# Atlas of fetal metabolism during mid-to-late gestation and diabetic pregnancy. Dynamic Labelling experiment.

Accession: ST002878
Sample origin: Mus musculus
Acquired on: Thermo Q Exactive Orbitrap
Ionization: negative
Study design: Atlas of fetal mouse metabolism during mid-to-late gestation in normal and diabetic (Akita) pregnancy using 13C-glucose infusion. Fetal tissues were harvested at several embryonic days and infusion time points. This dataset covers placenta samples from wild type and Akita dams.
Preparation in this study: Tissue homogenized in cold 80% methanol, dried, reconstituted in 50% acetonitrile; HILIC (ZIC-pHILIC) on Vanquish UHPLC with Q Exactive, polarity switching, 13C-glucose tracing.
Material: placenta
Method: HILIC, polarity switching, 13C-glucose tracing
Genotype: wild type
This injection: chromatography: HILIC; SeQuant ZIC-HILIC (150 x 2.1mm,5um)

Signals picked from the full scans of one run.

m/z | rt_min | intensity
424.087 | 10.67 | 3.3e4
446.910 | 10.67 | 3.0e4
386.031 | 10.67 | 2.9e4
216.018 | 10.67 | 2.7e4
290.949 | 10.67 | 2.6e4
424.025 | 10.67 | 2.4e4
525.938 | 10.67 | 2.1e4
416.915 | 10.67 | 1.8e4
371.972 | 10.67 | 1.8e4
232.987 | 10.67 | 1.8e4
192.972 | 10.67 | 1.6e4
199.132 | 10.67 | 1.2e4
122.031 | 10.67 | 1.0e4
175.023 | 10.73 | 8.5e4
157.013 | 10.73 | 4.4e4
205.034 | 10.73 | 3.3e4
446.069 | 10.73 | 1.4e4
103.038 | 10.73 | 1.4e4
144.109 | 10.73 | 1.4e4
177.090 | 10.73 | 1.3e4
90.026 | 10.73 | 1.0e4
259.021 | 10.78 | 8.1e4
241.011 | 10.78 | 2.1e4
740.184 | 10.83 | 2.0e5
304.077 | 10.83 | 1.9e5
260.891 | 10.83 | 9.9e4
369.588 | 10.83 | 9.9e4
286.067 | 10.83 | 9.9e4
238.909 | 10.83 | 6.5e4
168.989 | 10.83 | 5.7e4
363.979 | 10.83 | 4.0e4
366.989 | 10.83 | 3.9e4
326.059 | 10.83 | 3.7e4
237.870 | 10.83 | 3.6e4
762.165 | 10.83 | 2.9e4
220.898 | 10.83 | 2.7e4
382.951 | 10.83 | 2.1e4
376.942 | 10.83 | 1.3e4
115.050 | 10.83 | 8.3e3
166.973 | 10.89 | 6.4e4
